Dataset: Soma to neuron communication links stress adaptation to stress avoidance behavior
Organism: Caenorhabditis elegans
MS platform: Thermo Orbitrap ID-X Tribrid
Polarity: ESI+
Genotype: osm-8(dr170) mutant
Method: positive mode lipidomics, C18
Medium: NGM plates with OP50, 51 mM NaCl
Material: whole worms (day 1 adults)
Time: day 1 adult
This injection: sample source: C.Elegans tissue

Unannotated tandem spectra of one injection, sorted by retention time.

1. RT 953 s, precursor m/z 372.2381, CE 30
peak_list <- data.frame(masses = c(59.0603, 80.2625, 88.1120, 176.8837),
  heights = c(40, 49, 100, 41))

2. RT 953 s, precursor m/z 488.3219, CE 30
peak_list <- data.frame(masses = c(59.0604, 88.1119, 102.1273, 329.7151),
  heights = c(41, 100, 57, 27))

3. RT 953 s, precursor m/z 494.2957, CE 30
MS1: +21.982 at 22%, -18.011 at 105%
peak_list <- data.frame(masses = c(59.0605, 93.2241, 152.2072, 304.5493, 412.9124),
  heights = c(100, 67, 63, 62, 63))

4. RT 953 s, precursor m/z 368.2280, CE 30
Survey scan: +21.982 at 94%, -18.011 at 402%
peak_list <- data.frame(masses = c(161.9921, 221.2824, 268.4302, 268.6155, 331.9587),
  heights = c(88, 87, 92, 86, 100))

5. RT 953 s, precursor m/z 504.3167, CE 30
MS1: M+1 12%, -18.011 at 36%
peak_list <- data.frame(masses = c(59.0603, 59.9228, 88.1119, 102.1279, 219.0971, 297.0754, 495.3313),
  heights = c(68, 45, 100, 55, 41, 42, 47))

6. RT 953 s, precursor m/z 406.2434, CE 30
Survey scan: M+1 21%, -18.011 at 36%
peak_list <- data.frame(masses = c(88.1122, 368.5702, 397.3051),
  heights = c(77, 71, 100))

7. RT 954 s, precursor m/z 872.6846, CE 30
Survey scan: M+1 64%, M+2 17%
peak_list <- data.frame(masses = c(173.1326, 184.0731, 185.0768, 215.2031, 490.0420, 597.6202, 814.6275),
  heights = c(2, 100, 3, 1, 1, 1, 8))

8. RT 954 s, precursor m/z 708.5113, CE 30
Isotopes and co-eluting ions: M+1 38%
peak_list <- data.frame(masses = c(155.9782, 167.0729, 439.2047, 495.2658, 551.3272, 607.3873, 608.3888, 663.4560),
  heights = c(8, 7, 13, 87, 100, 74, 8, 38))

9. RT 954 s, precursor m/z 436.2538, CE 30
peak_list <- data.frame(masses = c(61.9840, 71.0853, 149.0234, 167.0340, 310.9897),
  heights = c(7, 11, 100, 20, 7))

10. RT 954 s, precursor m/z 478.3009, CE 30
peak_list <- data.frame(masses = c(56.2523, 59.0606, 63.9887, 85.4776, 88.1119),
  heights = c(7, 10, 8, 6, 100))

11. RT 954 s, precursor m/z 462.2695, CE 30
peak_list <- data.frame(masses = c(88.1122, 97.0648, 102.1277, 125.0255, 194.9028),
  heights = c(100, 63, 65, 47, 44))

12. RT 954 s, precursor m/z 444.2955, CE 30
peak_list <- data.frame(masses = c(78.8705, 88.1119, 102.1279, 132.0687),
  heights = c(35, 100, 56, 39))

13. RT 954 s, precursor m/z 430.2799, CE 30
peak_list <- data.frame(masses = c(80.4970, 88.1121, 102.1275, 117.7574),
  heights = c(27, 100, 32, 32))

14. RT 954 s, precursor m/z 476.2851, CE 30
peak_list <- data.frame(masses = c(59.0601, 66.0126, 102.9445, 131.1251, 199.0994, 241.1765),
  heights = c(85, 81, 83, 72, 87, 100))

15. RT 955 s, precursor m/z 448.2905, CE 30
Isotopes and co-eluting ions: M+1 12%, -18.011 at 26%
peak_list <- data.frame(masses = c(59.0603, 88.1117, 102.1280, 407.4340),
  heights = c(27, 100, 24, 18))

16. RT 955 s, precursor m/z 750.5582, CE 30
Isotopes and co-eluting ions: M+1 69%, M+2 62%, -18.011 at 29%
peak_list <- data.frame(masses = c(88.1119, 108.7174, 228.6647, 560.5939),
  heights = c(100, 5, 5, 5))

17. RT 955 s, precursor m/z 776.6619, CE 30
peak_list <- data.frame(masses = c(86.0964, 120.9660, 124.9998, 146.9826, 164.0081, 184.0732, 185.0766, 186.0779),
  heights = c(3, 1, 1, 1, 1, 100, 12, 8))

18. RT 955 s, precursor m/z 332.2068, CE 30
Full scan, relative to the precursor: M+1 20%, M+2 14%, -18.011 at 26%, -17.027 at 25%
peak_list <- data.frame(masses = c(53.0672, 88.1120, 169.0856, 316.7419),
  heights = c(45, 100, 45, 54))

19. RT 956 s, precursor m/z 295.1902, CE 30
peak_list <- data.frame(masses = c(55.2778, 101.2179, 150.4369),
  heights = c(100, 99, 97))

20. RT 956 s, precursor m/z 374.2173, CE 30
peak_list <- data.frame(masses = c(72.9704, 74.0963, 88.1120, 100.8522, 102.1277),
  heights = c(36, 46, 100, 38, 44))

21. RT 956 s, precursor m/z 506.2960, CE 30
peak_list <- data.frame(masses = c(88.1120, 273.8644, 292.6960, 304.7717, 464.1359),
  heights = c(100, 30, 28, 27, 31))

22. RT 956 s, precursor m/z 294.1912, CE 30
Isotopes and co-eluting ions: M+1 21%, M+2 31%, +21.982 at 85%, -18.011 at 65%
peak_list <- data.frame(masses = c(86.4935, 193.1208),
  heights = c(82, 100))

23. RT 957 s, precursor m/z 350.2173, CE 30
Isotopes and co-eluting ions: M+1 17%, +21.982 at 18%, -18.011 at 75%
peak_list <- data.frame(masses = c(53.9575, 59.0599, 66.8972, 137.0486, 250.1600),
  heights = c(94, 89, 81, 92, 100))

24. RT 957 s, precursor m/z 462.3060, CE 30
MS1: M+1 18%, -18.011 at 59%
peak_list <- data.frame(masses = c(59.0604, 84.1007, 88.1120, 102.1280, 123.0796, 152.1602, 160.9937, 168.0282, 322.2548),
  heights = c(45, 39, 100, 55, 45, 43, 43, 44, 36))

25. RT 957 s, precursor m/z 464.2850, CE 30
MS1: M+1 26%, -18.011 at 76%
peak_list <- data.frame(masses = c(74.0964, 74.9955, 88.1125, 97.0649, 102.1274, 324.3680, 343.7234),
  heights = c(100, 31, 54, 47, 31, 31, 29))

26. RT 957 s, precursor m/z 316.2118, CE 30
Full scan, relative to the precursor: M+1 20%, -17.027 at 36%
peak_list <- data.frame(masses = c(64.3410, 69.8823, 71.2335, 101.0662, 113.6416, 228.5292, 316.2145),
  heights = c(73, 81, 90, 83, 85, 75, 100))

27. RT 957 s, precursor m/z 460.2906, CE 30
peak_list <- data.frame(masses = c(51.9723, 59.0605, 88.1120, 119.0854, 124.8777, 159.0650, 167.8238),
  heights = c(30, 43, 70, 92, 31, 100, 36))

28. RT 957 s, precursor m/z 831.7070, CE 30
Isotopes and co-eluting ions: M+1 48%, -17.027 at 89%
peak_list <- data.frame(masses = c(120.9152, 184.0732, 212.9841, 232.2257, 418.8879, 431.4520, 817.0642),
  heights = c(12, 100, 11, 12, 12, 12, 12))

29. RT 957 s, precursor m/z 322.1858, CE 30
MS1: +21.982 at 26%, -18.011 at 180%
peak_list <- data.frame(masses = c(50.7207, 50.8259),
  heights = c(100, 100))

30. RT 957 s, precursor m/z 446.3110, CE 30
peak_list <- data.frame(masses = c(52.0814, 59.0604, 88.1120, 102.1276, 185.7874, 349.9694, 364.8611),
  heights = c(27, 40, 100, 59, 33, 33, 29))

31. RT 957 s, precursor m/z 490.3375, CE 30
peak_list <- data.frame(masses = c(56.0060, 59.0603, 88.1121, 166.8161, 201.0936),
  heights = c(32, 62, 100, 26, 26))

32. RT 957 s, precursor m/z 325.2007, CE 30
peak_list <- data.frame(masses = c(82.2353, 93.3270, 108.9317, 139.8286),
  heights = c(89, 100, 88, 98))

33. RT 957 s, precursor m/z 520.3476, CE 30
peak_list <- data.frame(masses = c(88.1121, 99.5765, 225.1074, 330.5136, 455.0414),
  heights = c(100, 38, 39, 38, 34))

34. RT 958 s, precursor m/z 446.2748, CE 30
peak_list <- data.frame(masses = c(52.2691, 88.1116, 102.1275, 125.5674, 253.5673, 425.0964),
  heights = c(17, 100, 42, 20, 19, 21))

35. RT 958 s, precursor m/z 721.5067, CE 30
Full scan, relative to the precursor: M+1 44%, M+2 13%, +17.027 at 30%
peak_list <- data.frame(masses = c(334.8707, 608.6487),
  heights = c(100, 97))

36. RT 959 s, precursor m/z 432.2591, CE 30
peak_list <- data.frame(masses = c(59.0604, 62.7844, 88.1120, 224.9667),
  heights = c(16, 15, 100, 16))

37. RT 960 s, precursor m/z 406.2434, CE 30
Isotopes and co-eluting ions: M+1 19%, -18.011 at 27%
peak_list <- data.frame(masses = c(53.8966, 59.0608, 88.1122, 97.0647, 186.9818, 201.1171),
  heights = c(39, 29, 100, 37, 38, 33))

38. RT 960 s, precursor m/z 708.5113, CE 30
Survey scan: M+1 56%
peak_list <- data.frame(masses = c(142.8354, 194.8214, 439.2018, 495.2661, 551.3300, 552.3334, 607.3914, 663.4586),
  heights = c(6, 6, 14, 100, 88, 15, 71, 26))

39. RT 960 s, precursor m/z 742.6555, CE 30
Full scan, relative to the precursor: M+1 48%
peak_list <- data.frame(masses = c(94.8565, 95.0858, 150.9580, 161.1337, 337.2739, 338.2710),
  heights = c(14, 18, 15, 14, 100, 15))

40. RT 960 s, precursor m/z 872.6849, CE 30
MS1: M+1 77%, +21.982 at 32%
peak_list <- data.frame(masses = c(120.1281, 184.0734, 193.1806, 421.6874, 474.5479, 712.3933),
  heights = c(23, 100, 22, 21, 21, 24))

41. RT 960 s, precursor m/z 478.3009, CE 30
peak_list <- data.frame(masses = c(59.0601, 88.1118, 129.1415, 163.0864),
  heights = c(7, 100, 5, 4))

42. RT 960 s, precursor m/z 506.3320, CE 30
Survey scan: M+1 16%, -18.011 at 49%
peak_list <- data.frame(masses = c(59.0600, 62.2052, 85.6179, 88.1120, 131.1753, 268.5045),
  heights = c(34, 21, 21, 100, 23, 22))

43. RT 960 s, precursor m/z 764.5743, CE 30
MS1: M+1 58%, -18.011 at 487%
peak_list <- data.frame(masses = c(102.1275, 202.8439, 377.1479, 471.5070),
  heights = c(100, 5, 7, 6))

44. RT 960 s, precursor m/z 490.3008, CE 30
peak_list <- data.frame(masses = c(59.0602, 88.1121, 280.8407, 379.6784),
  heights = c(18, 100, 16, 17))

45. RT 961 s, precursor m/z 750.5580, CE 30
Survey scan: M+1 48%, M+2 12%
peak_list <- data.frame(masses = c(88.1119, 294.7788, 384.0025),
  heights = c(100, 3, 3))

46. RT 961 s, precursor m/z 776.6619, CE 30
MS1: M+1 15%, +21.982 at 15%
peak_list <- data.frame(masses = c(143.9912, 184.0731, 185.0766, 186.0766, 216.1349, 771.4297),
  heights = c(3, 100, 22, 17, 3, 4))

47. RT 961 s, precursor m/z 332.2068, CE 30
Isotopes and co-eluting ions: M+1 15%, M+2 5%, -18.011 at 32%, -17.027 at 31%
peak_list <- data.frame(masses = c(58.4002, 88.1119, 109.3719, 126.7274, 169.0846, 228.6027),
  heights = c(60, 100, 70, 61, 82, 63))

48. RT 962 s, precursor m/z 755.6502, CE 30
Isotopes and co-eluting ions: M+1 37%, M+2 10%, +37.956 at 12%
peak_list <- data.frame(masses = c(100.9314, 106.8785, 184.0732, 192.8310, 363.2867, 364.2930, 427.7613, 598.9931, 615.5716, 691.5923),
  heights = c(28, 27, 75, 41, 53, 65, 30, 31, 100, 33))

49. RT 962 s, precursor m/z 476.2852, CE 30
peak_list <- data.frame(masses = c(59.0605, 88.1121, 102.1274, 328.0121),
  heights = c(59, 100, 56, 32))

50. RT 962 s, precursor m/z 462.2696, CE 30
peak_list <- data.frame(masses = c(59.0602, 63.9664, 88.1120, 102.1274, 110.8620),
  heights = c(35, 30, 100, 53, 25))

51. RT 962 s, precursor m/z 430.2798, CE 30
peak_list <- data.frame(masses = c(50.6843, 51.4050, 88.1118),
  heights = c(20, 23, 100))
